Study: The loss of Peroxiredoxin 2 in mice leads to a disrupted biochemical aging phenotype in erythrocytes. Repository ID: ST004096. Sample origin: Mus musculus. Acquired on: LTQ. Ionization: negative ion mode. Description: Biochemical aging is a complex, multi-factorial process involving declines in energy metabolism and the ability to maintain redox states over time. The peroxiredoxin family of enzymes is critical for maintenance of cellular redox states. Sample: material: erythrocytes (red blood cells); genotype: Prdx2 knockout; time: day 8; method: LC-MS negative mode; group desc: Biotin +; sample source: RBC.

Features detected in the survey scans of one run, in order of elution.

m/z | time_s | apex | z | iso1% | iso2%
805.3 | 313 | 1.6e3 | - | - | -
235.2 | 314 | 1.4e4 | - | - | -
372.5 | 314 | 1.3e4 | - | - | -
644.2 | 314 | 1.1e4 | - | - | -
322.4 | 314 | 9.9e3 | - | - | -
385.1 | 314 | 6.7e3 | - | - | -
478.6 | 314 | 6.3e3 | - | - | -
154.2 | 314 | 4.4e3 | - | - | -
518.5 | 314 | 4.0e3 | - | - | -
738.6 | 314 | 2.2e3 | - | - | -
438.1 | 314 | 1.0e4 | - | - | -
833.4 | 314 | 8.3e3 | - | - | -
508.4 | 314 | 6.9e3 | - | - | -
370.2 | 314 | 5.0e3 | - | - | -
366.6 | 314 | 4.6e3 | - | - | -
855.5 | 314 | 3.3e3 | - | - | -
511.4 | 314 | 2.6e3 | - | - | -
570.1 | 314 | 2.5e3 | - | - | -
655.5 | 314 | 2.4e3 | - | - | -
289.2 | 315 | 1.2e4 | - | - | -
268.5 | 315 | 1.1e4 | - | - | -
444.1 | 315 | 9.9e3 | - | - | -
470.7 | 315 | 7.8e3 | - | - | -
174.2 | 315 | 5.9e3 | - | - | -
442.1 | 315 | 5.7e3 | - | - | -
481.4 | 315 | 5.4e3 | - | - | -
857.6 | 315 | 3.9e3 | - | - | -
530.4 | 315 | 3.7e3 | - | - | -
790.6 | 315 | 3.7e3 | - | - | -
428.5 | 315 | 3.6e3 | - | - | -
469.3 | 315 | 3.4e3 | - | - | -
774.5 | 315 | 3.0e3 | - | - | -
804.7 | 315 | 2.6e3 | - | - | -
875.4 | 315 | 2.1e3 | - | - | -
473.4 | 315 | 1.4e4 | - | - | -
487.2 | 315 | 1.3e4 | - | - | -
454.2 | 315 | 1.2e4 | - | - | -
412.3 | 315 | 1.2e4 | - | - | -
488.6 | 315 | 1.1e4 | - | - | -
760.4 | 315 | 1.1e4 | 1 | 71 | -
407.2 | 315 | 1.0e4 | 1 | 30 | -
419.2 | 315 | 9.1e3 | - | - | -
262.2 | 315 | 8.2e3 | - | - | -
828.1 | 315 | 7.6e3 | - | - | -
793.2 | 315 | 6.5e3 | - | - | -
462.7 | 315 | 5.7e3 | - | - | -
204.2 | 315 | 5.5e3 | - | - | -
128.2 | 315 | 4.4e3 | - | - | -
759.6 | 315 | 4.2e3 | - | - | -
224.2 | 315 | 3.9e3 | - | - | -
829.4 | 315 | 3.6e3 | - | - | -
482.5 | 315 | 3.2e3 | - | - | -
393.9 | 315 | 3.1e3 | - | - | -
758.4 | 315 | 3.1e3 | - | - | -
501.4 | 315 | 2.9e3 | - | - | -
610.6 | 315 | 2.0e3 | - | - | -
418.2 | 316 | 1.3e4 | - | - | -
109.2 | 316 | 1.2e4 | - | - | -
770.8 | 316 | 1.0e4 | - | - | -
325.1 | 316 | 6.8e3 | - | - | -
477.4 | 316 | 5.3e3 | - | - | -
452.3 | 316 | 4.2e3 | - | - | -
308.3 | 316 | 4.0e3 | - | - | -
683.4 | 316 | 3.3e3 | 1 | 51 | -
520.5 | 316 | 3.3e3 | - | - | -
434.5 | 316 | 3.1e3 | - | - | -
717.4 | 316 | 2.9e3 | - | - | -
730.4 | 316 | 1.4e4 | - | - | -
237.2 | 316 | 7.2e3 | - | - | -
244.2 | 316 | 6.0e3 | - | - | -
618.4 | 316 | 4.7e3 | - | - | -
688.5 | 316 | 4.0e3 | - | - | -
435.3 | 316 | 3.6e3 | - | - | -
436.4 | 316 | 3.2e3 | - | - | -
856.5 | 316 | 1.6e3 | - | - | -
684.9 | 316 | 8.1e3 | - | - | -
532.0 | 316 | 5.6e3 | - | - | -
551.1 | 316 | 4.1e3 | - | - | -
533.5 | 317 | 1.4e4 | 1 | 35 | -
223.2 | 317 | 1.4e4 | - | - | -
126.3 | 317 | 1.4e4 | - | - | -
971.4 | 317 | 1.1e4 | 1 | 75 | -
286.4 | 317 | 1.1e4 | - | - | -
349.2 | 317 | 1.1e4 | - | - | -
469.7 | 317 | 1.0e4 | - | - | -
168.3 | 317 | 9.7e3 | - | - | -
247.2 | 317 | 8.3e3 | - | - | -
231.2 | 317 | 7.9e3 | - | - | -
467.3 | 317 | 7.7e3 | - | - | -
744.5 | 317 | 7.4e3 | - | - | -
288.4 | 317 | 7.3e3 | - | - | -
876.6 | 317 | 6.6e3 | - | - | -
531.2 | 317 | 5.2e3 | - | - | -
766.6 | 317 | 5.1e3 | - | - | -
140.2 | 317 | 5.0e3 | - | - | -
510.7 | 317 | 4.6e3 | - | - | -
545.1 | 317 | 4.0e3 | - | - | -
666.8 | 317 | 3.9e3 | - | - | -
110.2 | 317 | 3.7e3 | - | - | -
883.9 | 317 | 1.4e4 | - | - | -
587.6 | 317 | 1.4e4 | - | - | -
400.2 | 317 | 1.3e4 | - | - | -
792.6 | 317 | 1.3e4 | 1 | 74 | -
374.0 | 317 | 1.3e4 | - | - | -
138.2 | 317 | 1.3e4 | - | - | -
322.2 | 317 | 1.2e4 | - | - | -
210.3 | 317 | 1.2e4 | - | - | -
519.5 | 317 | 1.2e4 | - | - | -
290.3 | 317 | 1.1e4 | - | - | -
292.1 | 317 | 1.1e4 | - | - | -
334.6 | 317 | 1.1e4 | - | - | -
535.3 | 317 | 9.6e3 | - | - | -
111.2 | 317 | 9.3e3 | - | - | -
548.9 | 317 | 9.3e3 | - | - | -
142.3 | 317 | 8.5e3 | - | - | -
236.2 | 317 | 8.5e3 | - | - | -
348.5 | 317 | 7.8e3 | - | - | -
821.1 | 317 | 7.5e3 | - | - | -
681.2 | 317 | 7.3e3 | - | - | -
583.6 | 317 | 6.2e3 | - | - | -
597.0 | 317 | 5.4e3 | - | - | -
736.6 | 317 | 5.0e3 | - | - | -
496.7 | 317 | 4.2e3 | - | - | -
280.4 | 318 | 1.4e4 | - | - | -
819.2 | 318 | 1.1e4 | - | - | -
617.1 | 318 | 1.1e4 | - | - | -
485.3 | 318 | 9.2e3 | - | - | -
160.0 | 318 | 8.1e3 | - | - | -
376.4 | 318 | 7.2e3 | - | - | -
523.2 | 318 | 7.0e3 | - | - | -
524.6 | 318 | 6.7e3 | - | - | -
497.2 | 318 | 4.9e3 | - | - | -
690.7 | 318 | 4.3e3 | - | - | -
630.4 | 318 | 3.7e3 | - | - | -
461.8 | 318 | 1.4e4 | - | - | -
433.4 | 318 | 1.2e4 | - | - | -
182.2 | 318 | 1.1e4 | - | - | -
194.3 | 318 | 8.0e3 | - | - | -
420.2 | 318 | 7.9e3 | - | - | -
466.4 | 318 | 7.9e3 | - | - | -
486.7 | 318 | 7.8e3 | - | - | -
401.9 | 318 | 7.7e3 | - | - | -
268.6 | 318 | 7.3e3 | - | - | -
508.5 | 318 | 6.5e3 | - | - | -
562.3 | 318 | 6.2e3 | - | - | -
525.4 | 318 | 5.3e3 | - | - | -
156.1 | 318 | 5.2e3 | - | - | -
528.3 | 318 | 4.2e3 | - | - | -
350.1 | 318 | 4.1e3 | - | - | -
870.2 | 318 | 6.0e3 | - | - | -
619.0 | 318 | 4.9e3 | - | - | -
471.2 | 319 | 1.2e4 | - | - | -
309.3 | 319 | 1.2e4 | - | - | -
646.3 | 319 | 9.4e3 | - | - | -
361.4 | 319 | 8.5e3 | - | - | -
336.8 | 319 | 6.9e3 | - | - | -
638.2 | 319 | 6.8e3 | - | - | -
712.5 | 319 | 3.4e3 | - | - | -
389.1 | 319 | 1.3e4 | - | - | -
431.4 | 319 | 1.2e4 | - | - | -
167.2 | 319 | 1.1e4 | - | - | -
344.3 | 319 | 8.7e3 | - | - | -
476.4 | 319 | 8.4e3 | - | - | -
358.3 | 319 | 6.0e3 | - | - | -
609.3 | 319 | 5.3e3 | - | - | -
537.6 | 319 | 3.4e3 | - | - | -
591.6 | 319 | 2.9e3 | - | - | -
272.4 | 320 | 6.5e3 | - | - | -
608.4 | 320 | 5.4e3 | - | - | -
308.3 | 320 | 4.3e3 | - | - | -
536.7 | 320 | 3.8e3 | - | - | -
527.3 | 320 | 3.6e3 | - | - | -
605.4 | 320 | 3.2e3 | - | - | -
397.3 | 320 | 1.2e4 | - | - | -
240.3 | 320 | 1.0e4 | - | - | -
371.3 | 320 | 1.0e4 | - | - | -
266.4 | 320 | 7.2e3 | - | - | -
600.3 | 320 | 6.6e3 | - | - | -
848.2 | 320 | 5.7e3 | - | - | -
118.2 | 320 | 4.9e3 | - | - | -
262.2 | 320 | 3.5e3 | - | - | -
479.3 | 320 | 1.4e4 | - | - | -
513.2 | 320 | 1.3e4 | - | - | -
407.1 | 320 | 1.2e4 | - | - | -
490.6 | 320 | 1.2e4 | - | - | -
573.0 | 320 | 1.2e4 | - | - | -
484.2 | 320 | 1.0e4 | - | - | -
178.3 | 320 | 9.8e3 | - | - | -
502.4 | 320 | 9.6e3 | - | - | -
745.6 | 320 | 9.0e3 | - | - | -
584.4 | 320 | 8.6e3 | - | - | -
276.2 | 320 | 8.4e3 | - | - | -
857.7 | 320 | 8.2e3 | - | - | -
193.0 | 320 | 7.0e3 | - | - | -
202.2 | 320 | 6.7e3 | - | - | -
855.5 | 320 | 6.4e3 | - | - | -
350.6 | 320 | 6.2e3 | - | - | -
651.2 | 320 | 6.0e3 | - | - | -
499.3 | 320 | 5.9e3 | - | - | -
522.5 | 320 | 5.9e3 | - | - | -
585.8 | 320 | 4.6e3 | - | - | -
377.9 | 320 | 3.5e3 | - | - | -
788.5 | 320 | 3.1e3 | - | - | -
798.5 | 320 | 2.5e3 | - | - | -
532.0 | 321 | 1.4e4 | - | - | -
232.2 | 321 | 1.2e4 | - | - | -
376.4 | 321 | 1.2e4 | - | - | -
141.1 | 321 | 1.1e4 | - | - | -
480.4 | 321 | 1.0e4 | - | - | -
529.4 | 321 | 9.4e3 | - | - | -
597.2 | 321 | 8.7e3 | - | - | -
477.0 | 321 | 8.1e3 | - | - | -
700.2 | 321 | 6.3e3 | - | - | -
220.3 | 321 | 5.3e3 | - | - | -
582.0 | 321 | 4.9e3 | - | - | -
772.3 | 321 | 4.4e3 | - | - | -
900.4 | 321 | 3.7e3 | - | - | -
552.0 | 321 | 3.5e3 | - | - | -
230.2 | 321 | 1.3e4 | - | - | -
206.4 | 321 | 9.4e3 | - | - | -
377.4 | 321 | 8.9e3 | - | - | -
504.3 | 321 | 7.9e3 | - | - | -
463.3 | 321 | 7.3e3 | - | - | -
435.4 | 321 | 7.0e3 | - | - | -
130.2 | 321 | 6.2e3 | - | - | -
578.4 | 321 | 5.8e3 | - | - | -
355.7 | 321 | 5.3e3 | - | - | -
478.4 | 321 | 5.1e3 | - | - | -
836.2 | 321 | 4.6e3 | - | - | -
610.6 | 321 | 3.9e3 | - | - | -
681.7 | 321 | 3.4e3 | - | - | -
392.7 | 321 | 9.6e3 | - | - | -
375.5 | 321 | 8.1e3 | - | - | -
156.3 | 321 | 6.6e3 | - | - | -
557.5 | 321 | 6.1e3 | - | - | -
655.3 | 321 | 6.0e3 | - | - | -
534.8 | 321 | 2.5e3 | - | - | -
516.9 | 322 | 1.3e4 | - | - | -
248.3 | 322 | 1.2e4 | - | - | -
393.2 | 322 | 9.8e3 | - | - | -
633.8 | 322 | 6.9e3 | - | - | -
638.9 | 322 | 5.6e3 | - | - | -
674.2 | 322 | 3.8e3 | - | - | -
437.4 | 322 | 1.4e4 | - | - | -
521.2 | 322 | 5.1e3 | - | - | -
637.7 | 322 | 3.4e3 | - | - | -
604.2 | 322 | 1.7e3 | - | - | -
656.5 | 323 | 1.1e4 | - | - | -
334.5 | 323 | 8.8e3 | - | - | -
649.9 | 323 | 7.4e3 | - | - | -
259.8 | 323 | 6.8e3 | - | - | -
357.5 | 323 | 6.6e3 | - | - | -
464.2 | 323 | 6.5e3 | - | - | -
472.0 | 323 | 5.6e3 | - | - | -
520.6 | 323 | 5.3e3 | - | - | -
847.2 | 323 | 4.9e3 | - | - | -
384.3 | 323 | 3.2e3 | - | - | -
632.6 | 323 | 1.3e4 | - | - | -
517.7 | 323 | 1.2e4 | - | - | -
622.1 | 323 | 1.2e4 | - | - | -
294.3 | 323 | 1.1e4 | - | - | -
272.4 | 323 | 1.0e4 | - | - | -
335.4 | 323 | 8.9e3 | - | - | -
174.4 | 323 | 7.7e3 | - | - | -
853.5 | 323 | 5.9e3 | - | - | -
657.9 | 323 | 5.7e3 | - | - | -
587.6 | 323 | 4.4e3 | - | - | -
487.5 | 323 | 1.0e4 | - | - | -
568.0 | 323 | 1.0e4 | - | - | -
412.3 | 323 | 8.5e3 | - | - | -
530.4 | 323 | 6.7e3 | - | - | -
618.4 | 323 | 6.5e3 | - | - | -
494.7 | 323 | 3.7e3 | - | - | -
640.2 | 323 | 2.4e3 | - | - | -
610.1 | 323 | 2.2e3 | - | - | -
619.5 | 324 | 1.3e4 | - | - | -
453.5 | 324 | 1.1e4 | - | - | -
437.0 | 324 | 8.4e3 | - | - | -
426.4 | 324 | 8.1e3 | - | - | -
622.8 | 324 | 6.5e3 | - | - | -
491.2 | 324 | 6.5e3 | - | - | -
468.2 | 324 | 5.1e3 | - | - | -
684.1 | 324 | 4.9e3 | - | - | -
822.4 | 324 | 4.5e3 | - | - | -
226.2 | 324 | 4.1e3 | - | - | -
486.5 | 324 | 4.0e3 | - | - | -
512.4 | 324 | 3.8e3 | - | - | -
639.5 | 324 | 3.4e3 | - | - | -
208.3 | 324 | 7.3e3 | - | - | -
176.2 | 324 | 7.2e3 | - | - | -
458.2 | 324 | 6.5e3 | - | - | -
696.0 | 324 | 6.3e3 | - | - | -
650.4 | 324 | 5.2e3 | - | - | -
528.4 | 324 | 4.7e3 | - | - | -
598.2 | 324 | 4.6e3 | - | - | -
667.9 | 324 | 4.5e3 | - | - | -
224.2 | 324 | 4.0e3 | - | - | -
541.6 | 324 | 2.5e3 | - | - | -
307.3 | 324 | 1.3e4 | - | - | -
369.3 | 324 | 1.3e4 | - | - | -
389.1 | 324 | 1.2e4 | - | - | -
260.3 | 324 | 9.4e3 | - | - | -
570.3 | 324 | 8.4e3 | - | - | -
496.3 | 324 | 7.9e3 | - | - | -
384.6 | 324 | 7.9e3 | - | - | -
469.4 | 324 | 7.4e3 | - | - | -
633.5 | 324 | 6.8e3 | - | - | -
434.5 | 324 | 5.6e3 | - | - | -
450.8 | 324 | 5.0e3 | - | - | -
585.5 | 324 | 4.0e3 | - | - | -
535.2 | 324 | 3.9e3 | - | - | -
858.4 | 325 | 1.4e4 | - | - | -
368.7 | 325 | 1.2e4 | - | - | -
451.5 | 325 | 1.0e4 | - | - | -
852.5 | 325 | 9.7e3 | - | - | -
219.2 | 325 | 9.1e3 | - | - | -
354.4 | 325 | 8.1e3 | - | - | -
664.9 | 325 | 4.8e3 | - | - | -
398.4 | 325 | 1.4e4 | - | - | -
599.3 | 325 | 1.4e4 | - | - | -
513.3 | 325 | 1.3e4 | - | - | -
526.5 | 325 | 1.0e4 | - | - | -
428.4 | 325 | 9.0e3 | - | - | -
601.3 | 325 | 7.1e3 | - | - | -
673.5 | 325 | 5.3e3 | - | - | -
236.2 | 325 | 4.3e3 | - | - | -
591.5 | 325 | 4.2e3 | - | - | -
532.5 | 325 | 3.7e3 | - | - | -
110.2 | 325 | 3.5e3 | - | - | -
392.3 | 326 | 1.2e4 | - | - | -
441.3 | 326 | 1.1e4 | - | - | -
235.3 | 326 | 8.3e3 | - | - | -
582.6 | 326 | 7.9e3 | - | - | -
387.2 | 326 | 7.9e3 | - | - | -
499.3 | 326 | 7.8e3 | - | - | -
432.4 | 326 | 6.8e3 | - | - | -
694.2 | 326 | 6.5e3 | - | - | -
590.4 | 326 | 6.0e3 | - | - | -
805.3 | 326 | 5.8e3 | - | - | -
408.2 | 326 | 5.5e3 | - | - | -
885.4 | 326 | 5.4e3 | - | - | -
553.3 | 326 | 5.0e3 | - | - | -
337.3 | 326 | 1.4e4 | - | - | -
472.4 | 326 | 1.0e4 | - | - | -
373.5 | 326 | 9.5e3 | - | - | -
852.3 | 326 | 7.4e3 | - | - | -
690.3 | 326 | 7.4e3 | - | - | -
549.4 | 326 | 7.2e3 | - | - | -
670.6 | 326 | 6.7e3 | - | - | -
593.7 | 326 | 6.6e3 | - | - | -
610.7 | 326 | 5.7e3 | - | - | -
671.3 | 326 | 5.5e3 | - | - | -
203.2 | 326 | 5.4e3 | - | - | -
540.5 | 326 | 5.0e3 | - | - | -
631.1 | 326 | 4.2e3 | - | - | -
552.3 | 326 | 3.8e3 | - | - | -
457.5 | 326 | 1.0e4 | - | - | -
443.3 | 326 | 9.4e3 | - | - | -
114.2 | 326 | 8.0e3 | - | - | -
592.5 | 326 | 5.9e3 | - | - | -
234.2 | 326 | 3.7e3 | - | - | -
640.7 | 326 | 3.6e3 | - | - | -
684.8 | 326 | 3.6e3 | - | - | -
413.2 | 327 | 1.3e4 | - | - | -
360.6 | 327 | 9.8e3 | - | - | -
442.5 | 327 | 8.9e3 | - | - | -
662.1 | 327 | 8.3e3 | - | - | -
391.4 | 327 | 7.7e3 | - | - | -
370.5 | 327 | 6.1e3 | - | - | -
577.6 | 327 | 4.9e3 | - | - | -
788.8 | 327 | 4.9e3 | - | - | -
902.8 | 327 | 4.8e3 | - | - | -
390.4 | 327 | 3.9e3 | - | - | -
735.5 | 327 | 2.0e3 | - | - | -
342.4 | 327 | 9.1e3 | - | - | -
379.5 | 327 | 8.5e3 | - | - | -
650.0 | 327 | 6.9e3 | - | - | -
519.5 | 327 | 6.7e3 | - | - | -
371.3 | 327 | 6.6e3 | - | - | -
478.4 | 327 | 5.7e3 | - | - | -
416.3 | 327 | 5.3e3 | - | - | -
665.5 | 327 | 5.1e3 | - | - | -
878.0 | 327 | 4.9e3 | - | - | -
603.0 | 327 | 2.9e3 | - | - | -
566.7 | 327 | 1.1e4 | - | - | -
719.6 | 327 | 1.1e4 | - | - | -
449.4 | 327 | 8.9e3 | - | - | -
580.5 | 327 | 8.9e3 | - | - | -
414.4 | 327 | 8.8e3 | - | - | -
505.3 | 327 | 8.1e3 | - | - | -
352.3 | 327 | 7.7e3 | - | - | -
594.2 | 327 | 6.3e3 | - | - | -
663.5 | 327 | 6.2e3 | - | - | -
664.5 | 327 | 6.2e3 | - | - | -
861.7 | 327 | 3.9e3 | - | - | -
396.9 | 328 | 1.3e4 | - | - | -
554.6 | 328 | 1.1e4 | - | - | -
261.2 | 328 | 9.0e3 | - | - | -
322.4 | 328 | 6.6e3 | - | - | -
434.2 | 328 | 6.1e3 | - | - | -
